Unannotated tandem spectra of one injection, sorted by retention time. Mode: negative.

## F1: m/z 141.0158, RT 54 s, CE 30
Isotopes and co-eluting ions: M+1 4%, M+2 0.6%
# mass, intensity
141.020, 1000
96.902, 481
71.909, 464
119.025, 447

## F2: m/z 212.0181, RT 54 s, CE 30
# mass, intensity
148.112, 1000
146.097, 429
92.049, 340
141.000, 308
136.043, 227
156.012, 192

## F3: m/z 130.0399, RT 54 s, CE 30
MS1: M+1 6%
# mass, intensity
130.040, 1000
89.013, 218
74.501, 128
80.579, 111
102.212, 100

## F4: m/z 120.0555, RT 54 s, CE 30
# mass, intensity
120.055, 1000
75.565, 60
84.519, 55

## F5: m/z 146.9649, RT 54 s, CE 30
# mass, intensity
97.421, 1000
81.606, 952

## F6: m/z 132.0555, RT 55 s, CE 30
# mass, intensity
132.056, 1000
91.029, 913
77.013, 433
79.286, 206

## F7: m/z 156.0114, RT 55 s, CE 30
# mass, intensity
156.012, 1000
92.049, 381
129.045, 44
79.980, 14

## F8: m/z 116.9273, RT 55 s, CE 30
# mass, intensity
116.927, 1000
99.925, 229
90.008, 13

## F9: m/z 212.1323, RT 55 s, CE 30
# mass, intensity
148.112, 1000
146.096, 489
141.000, 302
92.049, 297
136.043, 242
156.012, 225
134.027, 57

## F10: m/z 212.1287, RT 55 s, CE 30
# mass, intensity
148.112, 1000
146.096, 433
141.000, 338
92.049, 291
156.011, 233
136.043, 217

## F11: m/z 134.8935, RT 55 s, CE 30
# mass, intensity
134.894, 1000
99.925, 15
70.145, 11

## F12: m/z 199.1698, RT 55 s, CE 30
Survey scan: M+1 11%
# mass, intensity
199.170, 1000
92.927, 21
115.920, 9
156.894, 8
187.061, 7
116.927, 6

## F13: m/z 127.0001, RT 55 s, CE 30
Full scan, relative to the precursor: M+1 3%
# mass, intensity
121.675, 1000
75.472, 931
110.108, 873

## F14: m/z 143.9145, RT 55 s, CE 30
# mass, intensity
99.925, 1000
143.915, 114

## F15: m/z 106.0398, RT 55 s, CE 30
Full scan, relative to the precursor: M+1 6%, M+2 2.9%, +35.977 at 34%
# mass, intensity
106.040, 1000
90.008, 43
86.724, 31
81.193, 27
103.706, 26
79.774, 25

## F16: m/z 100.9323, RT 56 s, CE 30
# mass, intensity
100.932, 1000
92.283, 22
74.856, 19
85.350, 17

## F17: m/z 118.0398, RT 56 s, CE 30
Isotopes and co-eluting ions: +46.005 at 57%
# mass, intensity
118.040, 1000
100.925, 451
91.029, 342
107.896, 84

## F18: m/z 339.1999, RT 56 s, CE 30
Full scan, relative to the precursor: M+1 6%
# mass, intensity
339.200, 1000
183.011, 34
92.927, 34
174.991, 32

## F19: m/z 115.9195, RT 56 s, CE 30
# mass, intensity
115.919, 1000
89.013, 589
99.925, 200

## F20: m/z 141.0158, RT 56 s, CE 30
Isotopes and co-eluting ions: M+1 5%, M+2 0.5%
# mass, intensity
141.020, 1000
97.539, 194
80.431, 189
76.232, 178
133.327, 171

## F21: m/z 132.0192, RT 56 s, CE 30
# mass, intensity
77.013, 1000
132.020, 315
108.581, 263

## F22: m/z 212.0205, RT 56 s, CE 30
# mass, intensity
148.112, 1000
146.097, 451
141.001, 295
92.049, 274
136.043, 216
156.011, 199

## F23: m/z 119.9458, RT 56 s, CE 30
# mass, intensity
106.961, 1000

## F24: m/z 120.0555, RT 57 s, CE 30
# mass, intensity
120.056, 1000
98.289, 52
89.301, 51

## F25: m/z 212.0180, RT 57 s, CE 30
# mass, intensity
148.112, 1000
146.097, 487
141.001, 303
92.049, 291
136.043, 218
156.012, 177

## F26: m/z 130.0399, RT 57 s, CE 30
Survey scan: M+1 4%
# mass, intensity
130.040, 1000
89.013, 200
115.644, 122
88.712, 96

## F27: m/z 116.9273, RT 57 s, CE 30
# mass, intensity
116.927, 1000
99.925, 205
90.008, 9

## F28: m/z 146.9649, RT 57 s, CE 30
# mass, intensity
88.763, 1000
99.852, 979

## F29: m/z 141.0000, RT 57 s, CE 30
# mass, intensity
114.009, 1000
136.198, 838
74.777, 757
90.395, 754

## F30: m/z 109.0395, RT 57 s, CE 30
# mass, intensity
109.040, 1000
82.028, 240
87.920, 129
89.983, 105

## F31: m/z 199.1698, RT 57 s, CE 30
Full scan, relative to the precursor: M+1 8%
# mass, intensity
199.170, 1000
92.927, 54
116.971, 12
116.927, 11
135.166, 8

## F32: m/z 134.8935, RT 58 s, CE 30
# mass, intensity
134.894, 1000
99.924, 19
88.070, 11
103.910, 9

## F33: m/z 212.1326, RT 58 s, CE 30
# mass, intensity
148.112, 1000
146.097, 483
141.000, 307
92.049, 297
156.012, 236
136.043, 228
134.027, 53

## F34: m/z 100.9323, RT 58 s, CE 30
# mass, intensity
100.932, 1000
99.925, 759
100.925, 148
100.966, 29
101.060, 15

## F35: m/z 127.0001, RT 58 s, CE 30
# mass, intensity
114.790, 1000
77.664, 837

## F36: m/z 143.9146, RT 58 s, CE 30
# mass, intensity
99.925, 1000
143.915, 175

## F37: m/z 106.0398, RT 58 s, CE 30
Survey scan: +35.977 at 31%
# mass, intensity
106.040, 1000
104.439, 26
83.646, 26
90.009, 25

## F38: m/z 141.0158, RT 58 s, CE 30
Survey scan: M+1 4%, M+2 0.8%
# mass, intensity
114.009, 1000
102.119, 812
91.916, 779

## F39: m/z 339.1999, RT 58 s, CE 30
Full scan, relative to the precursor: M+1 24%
# mass, intensity
339.200, 1000
183.012, 28
174.992, 14
92.927, 12

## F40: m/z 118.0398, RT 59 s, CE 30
# mass, intensity
118.040, 1000
100.925, 617
91.029, 453

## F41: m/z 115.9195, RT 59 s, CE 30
# mass, intensity
115.920, 1000
89.013, 493
99.924, 356
92.047, 80

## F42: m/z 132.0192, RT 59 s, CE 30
# mass, intensity
77.013, 1000
91.029, 591
110.956, 254
74.923, 251

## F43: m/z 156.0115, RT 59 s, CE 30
# mass, intensity
156.012, 1000
92.049, 459
129.045, 25
79.980, 17
78.972, 16

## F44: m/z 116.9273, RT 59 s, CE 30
# mass, intensity
116.927, 1000
99.925, 234
90.009, 15

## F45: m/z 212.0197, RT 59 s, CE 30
# mass, intensity
148.112, 1000
146.097, 464
141.000, 319
92.049, 294
136.043, 239
156.011, 194
134.027, 57

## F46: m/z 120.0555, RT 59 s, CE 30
# mass, intensity
120.056, 1000
99.439, 65
72.563, 51

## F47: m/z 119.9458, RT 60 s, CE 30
# mass, intensity
97.082, 1000

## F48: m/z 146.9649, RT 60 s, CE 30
# mass, intensity
73.993, 1000
98.019, 933
113.143, 826
110.151, 819
82.035, 807
98.979, 798
72.049, 786
77.972, 752
114.940, 743
96.866, 734

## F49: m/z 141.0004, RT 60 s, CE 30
# mass, intensity
114.008, 1000
102.950, 864
92.959, 711

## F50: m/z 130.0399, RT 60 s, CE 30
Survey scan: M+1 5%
# mass, intensity
130.040, 1000
89.013, 210
96.393, 108
92.270, 104
115.104, 92

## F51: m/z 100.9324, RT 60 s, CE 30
# mass, intensity
100.932, 1000
72.433, 20
74.115, 18

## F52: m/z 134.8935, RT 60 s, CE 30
# mass, intensity
134.894, 1000
99.925, 18
103.919, 10

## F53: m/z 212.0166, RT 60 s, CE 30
# mass, intensity
148.112, 1000
146.096, 443
92.049, 308
141.001, 282
156.011, 222
136.043, 208

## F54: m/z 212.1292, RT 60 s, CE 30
# mass, intensity
148.112, 1000
146.096, 482
92.049, 308
141.000, 302
136.043, 193
156.011, 186
134.027, 74

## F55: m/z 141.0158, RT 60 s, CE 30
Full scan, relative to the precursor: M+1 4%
# mass, intensity
141.020, 1000
79.562, 499
96.256, 474
131.250, 434

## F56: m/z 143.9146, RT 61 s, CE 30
# mass, intensity
99.925, 1000
143.915, 128

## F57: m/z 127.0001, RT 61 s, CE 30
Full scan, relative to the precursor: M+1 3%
# mass, intensity
100.685, 1000
112.461, 930
109.732, 915
103.766, 905

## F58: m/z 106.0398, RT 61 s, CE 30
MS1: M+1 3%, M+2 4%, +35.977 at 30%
# mass, intensity
106.040, 1000
90.009, 32
84.577, 27

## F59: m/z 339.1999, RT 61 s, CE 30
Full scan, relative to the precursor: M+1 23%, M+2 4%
# mass, intensity
339.200, 1000
183.011, 31
174.992, 7
92.926, 6

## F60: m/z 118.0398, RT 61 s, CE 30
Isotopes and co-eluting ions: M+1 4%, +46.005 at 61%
# mass, intensity
118.040, 1000
100.925, 799
91.029, 476
83.107, 110

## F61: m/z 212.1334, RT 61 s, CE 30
# mass, intensity
148.112, 1000
146.097, 478
92.049, 301
141.000, 292
156.012, 217
136.043, 198
134.027, 69

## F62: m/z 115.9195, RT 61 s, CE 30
# mass, intensity
115.920, 1000
89.013, 569
99.924, 191

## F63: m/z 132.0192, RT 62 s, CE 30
# mass, intensity
91.029, 1000
77.013, 942
129.292, 455
114.823, 415
89.603, 392

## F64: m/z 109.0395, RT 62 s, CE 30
# mass, intensity
109.040, 1000
82.028, 159

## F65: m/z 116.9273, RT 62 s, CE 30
# mass, intensity
116.927, 1000
99.925, 232
90.009, 21

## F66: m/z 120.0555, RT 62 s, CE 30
# mass, intensity
120.055, 1000
120.019, 148
119.923, 118

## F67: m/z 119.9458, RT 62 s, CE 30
# mass, intensity
104.493, 1000

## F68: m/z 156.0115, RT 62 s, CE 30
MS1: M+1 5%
# mass, intensity
156.012, 1000
92.049, 419
129.045, 62
79.980, 19
101.013, 13

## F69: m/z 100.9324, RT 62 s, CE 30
# mass, intensity
100.932, 1000
99.925, 876
100.925, 154
100.966, 29
100.106, 15

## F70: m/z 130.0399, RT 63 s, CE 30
# mass, intensity
130.040, 1000
89.014, 283
113.522, 147

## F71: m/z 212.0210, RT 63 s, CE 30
# mass, intensity
148.112, 1000
146.096, 437
92.049, 316
141.000, 290
156.012, 215
136.043, 213
134.027, 55

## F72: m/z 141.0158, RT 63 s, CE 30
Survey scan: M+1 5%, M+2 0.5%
# mass, intensity
141.019, 1000
106.827, 504
92.544, 482
105.934, 454
95.643, 418
70.194, 410

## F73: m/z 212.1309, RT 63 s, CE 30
# mass, intensity
148.112, 1000
146.096, 454
141.000, 332
92.049, 288
136.043, 236
156.011, 207

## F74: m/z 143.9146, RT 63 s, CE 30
# mass, intensity
99.925, 1000
143.915, 112

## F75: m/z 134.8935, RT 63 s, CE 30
# mass, intensity
134.894, 1000
134.864, 87

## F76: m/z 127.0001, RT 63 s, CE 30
# mass, intensity
70.482, 1000
118.910, 937
113.836, 889

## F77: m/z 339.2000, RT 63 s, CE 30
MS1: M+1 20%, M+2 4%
# mass, intensity
339.200, 1000
183.012, 25
92.927, 13
174.992, 12
184.020, 10
144.970, 6

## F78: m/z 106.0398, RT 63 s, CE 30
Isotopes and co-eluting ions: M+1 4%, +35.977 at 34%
# mass, intensity
106.040, 1000
79.029, 28

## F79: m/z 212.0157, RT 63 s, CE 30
# mass, intensity
148.112, 1000
146.096, 454
92.049, 287
141.000, 273
136.043, 224
156.011, 176

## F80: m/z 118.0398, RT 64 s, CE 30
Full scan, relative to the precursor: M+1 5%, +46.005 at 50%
# mass, intensity
118.040, 1000
91.029, 593
100.925, 539

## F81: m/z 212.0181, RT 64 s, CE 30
# mass, intensity
148.112, 1000
146.097, 492
141.001, 271
92.049, 246
156.012, 234
136.043, 210

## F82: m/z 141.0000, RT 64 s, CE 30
# mass, intensity
72.627, 1000
71.304, 979
90.424, 971

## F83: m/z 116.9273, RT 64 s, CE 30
# mass, intensity
116.927, 1000
99.925, 221
90.009, 9

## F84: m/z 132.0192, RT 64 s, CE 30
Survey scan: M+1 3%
# mass, intensity
77.013, 1000
91.029, 992
106.853, 676

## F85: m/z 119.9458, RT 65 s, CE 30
# mass, intensity
81.411, 1000
70.781, 965

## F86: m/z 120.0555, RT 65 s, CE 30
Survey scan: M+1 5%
# mass, intensity
120.056, 1000
78.008, 53

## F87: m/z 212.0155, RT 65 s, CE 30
# mass, intensity
148.112, 1000
146.097, 481
141.000, 303
92.049, 274
136.043, 227
156.012, 178
134.027, 55

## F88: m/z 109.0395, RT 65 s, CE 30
# mass, intensity
109.039, 1000
82.029, 300
88.887, 121

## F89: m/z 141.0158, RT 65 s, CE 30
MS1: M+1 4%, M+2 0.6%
# mass, intensity
129.348, 1000
105.713, 978
119.170, 934
109.745, 908

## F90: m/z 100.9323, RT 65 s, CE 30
# mass, intensity
100.932, 1000
96.160, 17

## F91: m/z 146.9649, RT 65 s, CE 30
# mass, intensity
110.774, 1000
107.137, 989
93.006, 965
105.384, 958

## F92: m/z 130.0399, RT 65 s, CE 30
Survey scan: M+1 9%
# mass, intensity
130.040, 1000
89.013, 256
128.021, 135

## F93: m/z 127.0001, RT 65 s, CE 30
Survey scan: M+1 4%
# mass, intensity
92.626, 1000
70.392, 859
97.451, 817

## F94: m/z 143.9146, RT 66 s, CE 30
# mass, intensity
99.925, 1000
143.915, 113

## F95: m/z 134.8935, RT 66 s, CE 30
# mass, intensity
134.894, 1000
99.924, 19
128.124, 11
99.111, 8

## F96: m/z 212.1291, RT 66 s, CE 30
# mass, intensity
148.112, 1000
146.097, 412
141.000, 312
136.043, 255
92.049, 245
156.011, 191

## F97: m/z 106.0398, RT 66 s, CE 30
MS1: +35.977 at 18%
# mass, intensity
106.040, 1000
71.516, 24

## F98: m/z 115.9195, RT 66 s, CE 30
# mass, intensity
115.920, 1000
89.013, 797
99.924, 188
84.951, 154
73.941, 117

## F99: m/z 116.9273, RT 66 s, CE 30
# mass, intensity
116.927, 1000
99.925, 234
90.008, 9

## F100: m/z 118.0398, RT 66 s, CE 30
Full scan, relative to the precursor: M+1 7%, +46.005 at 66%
# mass, intensity
118.040, 1000
100.925, 645
91.029, 495

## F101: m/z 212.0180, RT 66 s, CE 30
# mass, intensity
148.112, 1000
146.096, 444
92.049, 356
141.001, 298
136.042, 214
156.011, 206
134.027, 64

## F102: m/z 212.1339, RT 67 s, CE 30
# mass, intensity
148.112, 1000
146.096, 454
141.000, 319
92.049, 300
136.043, 228
156.012, 200
134.027, 52

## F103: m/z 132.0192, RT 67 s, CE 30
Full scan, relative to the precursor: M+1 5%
# mass, intensity
77.013, 1000
91.029, 697
105.044, 496

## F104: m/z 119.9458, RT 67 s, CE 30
# mass, intensity
70.556, 1000
87.159, 901
113.216, 886
79.029, 857

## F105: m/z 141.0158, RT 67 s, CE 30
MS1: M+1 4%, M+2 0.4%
# mass, intensity
141.019, 1000
72.747, 496
115.947, 483
70.547, 448

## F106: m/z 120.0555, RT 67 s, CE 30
# mass, intensity
120.055, 1000
105.382, 59
89.227, 56
76.077, 55
77.553, 54

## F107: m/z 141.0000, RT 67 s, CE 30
# mass, intensity
71.275, 1000
70.947, 893

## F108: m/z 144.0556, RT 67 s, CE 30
# mass, intensity
99.925, 1000
144.056, 58

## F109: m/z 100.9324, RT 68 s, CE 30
# mass, intensity
100.932, 1000
75.895, 17

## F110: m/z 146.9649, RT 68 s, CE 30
# mass, intensity
84.086, 1000
71.386, 892
125.260, 848

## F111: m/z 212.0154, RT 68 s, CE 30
# mass, intensity
148.112, 1000
146.097, 448
92.049, 297
141.000, 292
136.043, 227
156.011, 213

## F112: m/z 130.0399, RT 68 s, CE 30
# mass, intensity
130.040, 1000
89.013, 224
101.008, 118
111.689, 107

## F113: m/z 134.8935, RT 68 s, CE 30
# mass, intensity
134.894, 1000
99.925, 16

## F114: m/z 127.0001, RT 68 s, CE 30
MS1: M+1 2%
# mass, intensity
102.094, 1000
87.090, 933
88.905, 919

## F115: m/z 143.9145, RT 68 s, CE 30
# mass, intensity
99.925, 1000
143.915, 52

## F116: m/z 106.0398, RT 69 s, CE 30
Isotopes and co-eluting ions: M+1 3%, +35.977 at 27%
# mass, intensity
106.040, 1000
71.888, 25
102.867, 24
96.071, 22
86.871, 22
95.016, 22
94.979, 21
90.008, 21
104.035, 21
72.016, 21

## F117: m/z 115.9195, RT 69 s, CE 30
# mass, intensity
115.920, 1000
89.013, 595
99.925, 152

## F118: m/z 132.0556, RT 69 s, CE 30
# mass, intensity
132.056, 1000
91.029, 472
77.013, 445
100.253, 246
114.428, 243

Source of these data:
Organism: Homo sapiens
Mass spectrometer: Thermo Q Exactive HF hybrid Orbitrap
Study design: Human iPSC-derived cardiomyocytes with HADHA mutation or knockout were compared with wild type after fatty acid supplementation. Untargeted lipidomics was used to study fatty acid oxidation defects and cardiolipin remodeling.
This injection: method: reversed phase C18, negative mode; genotype: HADHA mutant; material: iPSC-derived cardiomyocytes; treatment: fatty acid supplementation; mass range: lowmz; time: 6 days
Study: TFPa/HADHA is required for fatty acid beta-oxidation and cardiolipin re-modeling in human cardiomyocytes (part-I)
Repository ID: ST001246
